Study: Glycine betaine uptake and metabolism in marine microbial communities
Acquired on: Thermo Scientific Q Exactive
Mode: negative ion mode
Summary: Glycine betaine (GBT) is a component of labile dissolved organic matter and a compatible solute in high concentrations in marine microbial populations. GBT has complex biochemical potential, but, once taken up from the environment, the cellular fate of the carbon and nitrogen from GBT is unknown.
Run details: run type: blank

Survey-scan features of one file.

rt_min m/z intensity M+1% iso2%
1.50 83.024 2.2e6 - -
1.50 109.040 1.6e6 - -
1.50 91.029 1.4e6 - -
1.50 132.056 1.2e6 - -
1.50 145.051 1.1e6 - -
1.50 82.040 1.1e6 - -
1.50 65.013 1.0e6 - -
1.50 92.024 9.2e5 - -
1.54 61.001 1.5e6 - -
1.57 255.233 1.4e6 - -
1.60 61.987 2.6e6 - -
1.61 60.008 1.9e6 8 -
1.61 60.983 1.4e6 - -
1.66 166.054 1.1e6 - -
1.69 60.996 7.0e6 - -
1.71 337.906 9.1e5 - -
1.74 60.870 8.3e5 - -
1.77 61.002 9.8e5 - -
1.83 60.008 1.7e6 - -
1.87 60.870 8.1e5 - -
1.90 116.927 2.4e6 - -
1.90 162.982 8.5e5 - -
1.91 60.983 1.3e6 - -
1.91 107.035 1.0e6 - -
1.93 293.176 6.7e5 25 -
1.96 199.170 7.0e5 - -
1.99 116.927 2.5e6 - -
2.07 171.138 2.2e6 11 -
2.07 61.114 8.1e5 - -
2.07 60.870 7.9e5 - -
2.09 173.118 9.0e5 - -
2.10 107.035 8.3e5 - -
2.12 158.911 4.4e6 3 93
2.12 381.882 6.4e5 - -
2.15 157.123 8.3e6 9 -
2.18 106.040 4.7e6 - -
2.18 109.040 9.3e5 - -
2.18 132.056 7.2e5 - -
2.19 60.008 1.8e6 - -
2.19 107.035 1.0e6 - -
2.21 60.870 7.7e5 - -
2.22 60.983 1.4e6 - -
2.24 143.107 5.7e6 8 -
2.30 80.964 9.3e5 - -
2.32 176.843 6.8e5 - -
2.33 60.983 1.4e6 - -
2.33 61.001 1.1e6 - -
2.38 83.024 1.3e6 - -
2.41 129.091 2.8e6 9 -
2.49 106.040 6.2e6 6 -
2.49 107.035 1.4e6 - -
2.49 91.029 8.9e5 - -
2.49 132.056 8.2e5 - -
2.49 145.051 6.6e5 - -
2.52 242.176 7.4e5 12 -
2.55 60.870 7.3e5 - -
2.62 60.983 1.4e6 - -
2.62 60.870 7.4e5 - -
2.64 115.075 1.4e7 7 -
2.64 106.040 8.0e6 4 -
2.64 107.035 2.0e6 - -
2.64 132.056 1.2e6 - -
2.64 91.029 7.6e5 - -
2.64 120.056 6.6e5 - -
2.67 61.001 1.1e6 - -
2.67 109.040 1.1e6 - -
2.67 131.070 9.8e5 - -
2.67 65.013 7.2e5 - -
2.67 82.040 6.6e5 - -
2.69 91.021 1.1e7 6 4
2.69 74.990 1.0e6 - -
2.70 237.124 1.3e6 16 -
2.70 167.087 9.7e5 - -
2.70 173.118 8.4e5 - -
2.72 209.045 2.9e6 13 -
2.72 101.060 1.7e6 - -
2.72 357.062 1.1e6 23 -
2.78 61.000 1.6e6 - -
2.81 60.870 6.6e5 - -
2.83 60.983 1.4e6 - -
2.90 60.870 8.2e5 - -
2.92 116.927 2.2e6 - -
2.94 61.987 2.6e6 - -
2.95 124.990 6.4e5 - -
2.97 337.906 1.2e6 - -
3.06 60.008 2.1e6 - -
3.06 61.001 1.2e6 - -
3.08 60.984 1.4e6 - -
3.14 60.870 8.5e5 - -
3.20 60.983 1.3e6 - -
3.22 106.040 4.4e6 - -
3.22 60.008 2.0e6 - -
3.30 60.870 6.9e5 - -
3.31 106.040 4.0e6 - -
3.31 83.024 1.2e6 - -
3.31 109.040 8.0e5 - -
3.34 60.870 8.6e5 - -
3.36 106.040 4.3e6 - -
3.37 60.983 1.5e6 - -
3.39 60.008 1.8e6 - -
3.45 129.060 4.0e6 8 -
3.50 61.002 7.5e5 - -
3.52 60.983 1.4e6 - -
3.53 60.988 7.4e6 - -
3.63 106.040 3.9e6 - -
3.63 83.024 1.5e6 - -
3.63 109.040 7.2e5 - -
3.71 61.987 2.3e6 - -
3.75 110.975 7.2e5 - -
3.77 61.114 8.2e5 - -
3.77 60.870 8.2e5 - -
3.78 60.008 1.8e6 - -
3.78 60.983 1.4e6 - -
3.81 106.040 9.0e6 - -
3.81 83.024 2.2e6 - -
3.81 107.035 1.9e6 - -
3.81 109.040 1.5e6 - -
3.81 91.029 1.2e6 - -
3.81 132.056 1.2e6 - -
3.81 145.051 9.1e5 - -
3.81 82.040 8.1e5 - -
3.81 65.013 7.5e5 - -
3.86 60.870 7.1e5 - -
3.92 106.040 2.9e6 - -
4.00 60.983 1.3e6 - -
4.03 60.870 6.9e5 - -
4.10 61.000 1.4e6 - -
4.13 83.024 1.5e6 - -
4.16 60.996 7.6e6 - -
4.18 61.001 1.1e6 - -
4.19 115.025 3.5e6 - -
4.19 114.019 2.0e6 - -
4.25 115.025 3.5e6 5 -
4.27 60.870 7.7e5 - -
4.35 61.987 2.6e6 - -
4.36 60.983 1.4e6 - -
4.41 106.040 9.4e6 5 -
4.41 107.035 2.4e6 - -
4.41 83.024 2.1e6 - -
4.41 109.040 1.4e6 - -
4.41 132.056 1.1e6 - -
4.41 91.029 1.1e6 - -
4.41 82.040 1.0e6 - -
4.41 145.051 9.5e5 - -
4.41 65.013 8.3e5 - -
4.41 92.024 7.5e5 - -
4.41 82.029 6.5e5 - -
4.43 60.870 7.9e5 - -
4.49 146.965 1.2e6 - -
4.51 61.000 1.5e6 - -
4.52 61.987 1.6e7 - -
4.54 209.949 8.2e5 - -
4.58 61.995 1.0e7 - -
4.58 61.001 1.2e6 - -
4.66 106.040 7.2e6 - -
4.66 107.035 1.3e6 - -
4.66 109.040 9.3e5 - -
4.66 82.040 7.5e5 - -
4.66 91.029 7.0e5 - -
4.68 60.983 1.4e6 - -
4.69 60.008 1.9e6 - -
4.73 132.056 7.7e5 - -
4.76 60.870 7.3e5 - -
4.80 107.035 1.1e6 - -
4.82 114.935 6.7e5 - -
4.87 60.870 8.5e5 - -
4.90 60.983 1.2e6 - -
4.94 93.000 1.4e6 - -
5.01 60.870 7.4e5 - -
5.04 83.024 1.3e6 - -
5.05 116.927 1.2e6 - -
5.07 106.040 4.7e6 - -
5.07 60.983 1.3e6 - -
5.16 94.979 1.4e6 - -
5.16 60.870 7.3e5 - -
5.18 61.000 1.4e6 - -
5.26 60.870 8.2e5 - -
5.27 179.087 2.7e6 - -
5.30 61.987 2.4e6 - -
5.30 60.983 1.3e6 - -
5.32 61.114 8.5e5 - -
5.41 60.870 8.0e5 - -
5.46 136.040 4.8e6 - -
5.49 106.040 4.4e6 6 -
5.49 107.035 1.3e6 - -
5.49 132.056 8.1e5 - -
5.49 109.040 7.4e5 - -
5.52 60.870 6.8e5 - -
5.55 60.983 1.4e6 - -
5.77 114.935 6.5e5 - -
5.79 94.979 1.6e6 - -
5.85 60.996 6.6e6 - -
5.87 106.040 5.6e6 - -
5.87 83.024 2.0e6 - -
5.87 107.035 1.7e6 - -
5.87 109.040 1.2e6 - -
5.87 82.040 7.6e5 - -
5.87 132.056 7.3e5 - -
5.87 91.029 6.9e5 - -
5.87 82.029 6.3e5 - -
5.93 60.982 6.3e5 - -
5.96 60.983 1.4e6 - -
5.97 106.040 4.3e6 - -
6.04 60.008 2.2e6 - -
6.13 60.870 7.2e5 - -
6.18 94.979 1.4e6 - -
6.21 106.040 8.0e6 - -
6.21 83.024 1.8e6 - -
6.21 107.035 1.8e6 - -
6.21 109.040 1.3e6 - -
6.21 132.056 8.7e5 - -
6.21 91.029 8.2e5 - -
6.21 145.051 8.0e5 - -
6.21 82.040 7.8e5 - -
6.29 61.000 1.4e6 - -
6.30 114.935 6.9e5 - -
6.34 106.040 7.2e6 6 -
6.34 107.035 2.0e6 - -
6.34 132.056 1.2e6 - -
6.34 60.870 7.7e5 - -
6.34 120.056 7.0e5 - -
6.34 130.040 6.6e5 - -
6.37 94.979 1.6e6 - -
6.37 60.983 1.4e6 - -
6.43 60.983 1.3e6 - -
6.45 107.035 7.5e5 - -
6.48 61.002 8.9e5 - -
6.51 60.870 8.2e5 - -
6.57 83.024 1.2e6 - -
6.63 60.983 1.4e6 - -
6.63 60.870 8.8e5 - -
6.68 106.040 3.2e6 - -
6.68 60.008 1.9e6 9 -
6.68 83.024 1.0e6 - -
6.68 107.035 8.5e5 - -
6.73 60.996 6.9e6 - -
6.74 61.987 2.5e6 - -
6.79 61.000 1.5e6 - -
6.79 107.035 1.3e6 - -
6.79 132.056 8.5e5 - -
6.81 60.870 7.2e5 - -
6.82 106.040 5.0e6 6 -
6.90 60.983 1.3e6 - -
6.93 60.980 1.4e6 - -
6.93 60.870 7.2e5 - -
7.00 61.001 1.5e6 - -
7.07 60.870 6.8e5 - -
7.12 60.983 1.4e6 - -
7.14 94.979 1.5e6 - -
7.19 60.008 2.0e6 - -
7.19 60.983 1.0e6 - -
7.22 126.997 7.6e5 - -
7.23 61.002 1.2e6 - -
7.25 60.983 1.2e6 - -
7.27 60.870 6.9e5 - -
7.31 60.996 7.1e6 3 -
7.33 60.983 1.4e6 - -
7.35 60.008 2.7e6 - -
7.48 106.040 4.8e6 - -
7.48 107.035 1.5e6 - -
7.48 109.040 8.5e5 - -
7.48 132.056 8.0e5 - -
7.50 60.870 7.4e5 - -
7.53 60.983 1.6e6 - -
7.53 61.002 8.9e5 - -
7.56 140.918 3.4e6 - -
7.58 60.983 7.6e5 - -
7.61 60.992 6.8e8 - -
7.61 62.996 7.8e6 - -
7.61 142.916 3.9e6 - -
7.61 264.737 2.5e6 10 38
7.63 60.008 2.7e6 - -
7.63 262.739 2.1e6 14 -
7.66 248.973 4.3e7 - -
7.66 80.916 3.4e7 - -
7.66 78.918 3.0e7 - -
7.66 61.987 4.2e6 - -
7.66 116.927 8.5e5 - -
7.69 260.741 8.1e5 - -
7.73 140.918 3.8e6 - -
7.77 60.983 1.4e6 - -
7.78 178.843 5.3e6 - -
7.78 180.842 5.0e6 - -
7.78 116.928 1.2e6 - -
7.78 179.844 7.0e5 - -
7.78 181.842 6.8e5 - -
7.80 140.918 3.4e6 - -
7.80 60.008 2.4e6 - -
7.81 60.870 7.2e5 - -
7.84 106.040 5.7e6 4 -
7.84 107.035 1.4e6 - -
7.84 132.056 9.7e5 - -
7.84 109.040 8.0e5 - -
7.84 91.029 6.7e5 - -
7.84 145.051 6.6e5 - -
7.86 61.114 9.5e5 - -
7.89 61.001 1.4e6 - -
7.92 303.681 1.3e6 - -
7.92 80.964 8.6e5 - -
7.93 305.679 8.4e5 - -
7.96 60.983 1.2e6 - -
8.01 140.918 2.2e6 - -
8.02 60.980 8.8e5 - -
8.02 61.003 7.6e5 - -
8.08 60.996 7.6e6 - -
8.08 182.824 2.0e6 - -
8.08 61.000 1.2e6 - -
8.12 140.918 1.8e6 - -
8.12 184.822 1.0e6 - -
8.13 60.983 1.4e6 - -
8.13 61.001 7.9e5 - -
8.16 83.024 1.7e6 - -
8.16 65.013 7.1e5 - -
8.21 180.826 1.1e6 - -
8.21 60.870 9.0e5 - -
8.26 60.983 1.3e6 - -
8.29 60.992 6.6e8 - -
8.39 106.040 3.7e6 - -
8.39 107.035 1.3e6 - -
8.39 132.056 6.9e5 - -
8.47 62.996 7.5e6 - -
8.48 60.008 2.0e6 - -
8.50 60.983 1.4e6 - -
8.52 109.040 9.5e5 - -
8.53 106.040 4.7e6 - -
8.53 107.035 1.5e6 - -
8.53 132.056 9.2e5 - -
8.53 91.029 6.5e5 - -
8.58 60.984 1.2e6 - -
8.58 60.870 6.5e5 - -
8.63 61.000 1.4e6 - -
8.66 167.836 7.1e5 - -
8.67 169.833 7.0e5 - -
8.69 134.894 2.2e6 - -
8.69 136.891 7.1e5 - -
8.71 106.040 5.3e6 5 -
8.71 107.035 1.5e6 - -
8.71 83.024 1.3e6 - -
8.71 109.040 1.0e6 - -
8.71 65.013 7.1e5 - -
8.74 61.001 1.1e6 - -
8.75 92.927 1.3e6 - -
8.75 60.870 6.8e5 - -
8.77 155.910 1.2e6 - -
8.77 94.979 1.1e6 - -
8.77 153.039 1.1e6 - -
8.77 94.924 9.6e5 - -
8.80 129.892 8.2e5 - -
8.87 157.907 1.0e6 - -
8.93 60.983 9.9e5 - -
8.96 132.867 8.8e5 - -
9.01 129.892 8.8e5 - -
9.02 92.927 1.8e6 - -
9.16 94.924 1.3e6 - -
9.16 132.867 1.2e6 - -
9.16 162.842 1.0e6 - -
9.16 164.839 9.3e5 - -
9.16 134.864 7.9e5 - -
9.21 106.040 5.4e6 5 -
9.21 107.035 1.2e6 - -
9.21 132.056 9.2e5 - -
9.21 60.983 7.0e5 - -
9.21 145.051 6.8e5 - -
9.24 61.002 6.3e5 - -
9.41 60.983 6.7e5 - -
9.48 61.987 2.6e6 - -
9.61 70.945 1.1e6 - -
9.63 72.942 9.0e5 - -
9.66 96.969 1.1e7 - -
9.66 61.987 2.9e6 - -
9.68 98.966 4.4e6 - -
9.72 146.866 7.7e5 - -
9.72 144.869 7.1e5 - -
9.74 130.888 1.1e7 10 39
9.74 128.891 9.1e6 13 -
9.75 60.983 8.2e5 - -
9.75 134.883 7.9e5 8 -
9.77 155.910 1.1e6 12 72
9.78 134.894 1.3e6 - -
9.80 169.833 7.5e5 - -
9.82 60.983 1.2e6 - -
9.82 61.000 9.3e5 - -
9.82 60.870 7.6e5 - -
9.82 132.056 7.0e5 - -
9.88 94.979 1.2e6 - -
9.94 106.040 4.1e6 - -
9.94 60.008 1.8e6 - -
9.94 107.035 1.7e6 - -
9.94 109.040 9.3e5 - -
9.95 61.001 1.1e6 - -
10.00 61.000 1.3e6 - -
10.08 115.003 2.1e6 4 -
10.08 90.970 8.5e5 - -
10.11 60.983 1.4e6 - -
10.12 60.870 6.3e5 - -
10.18 106.040 4.4e6 6 -
10.18 107.035 1.9e6 - -
10.18 109.040 1.2e6 - -
10.18 132.056 1.1e6 - -
10.18 83.024 9.9e5 - -
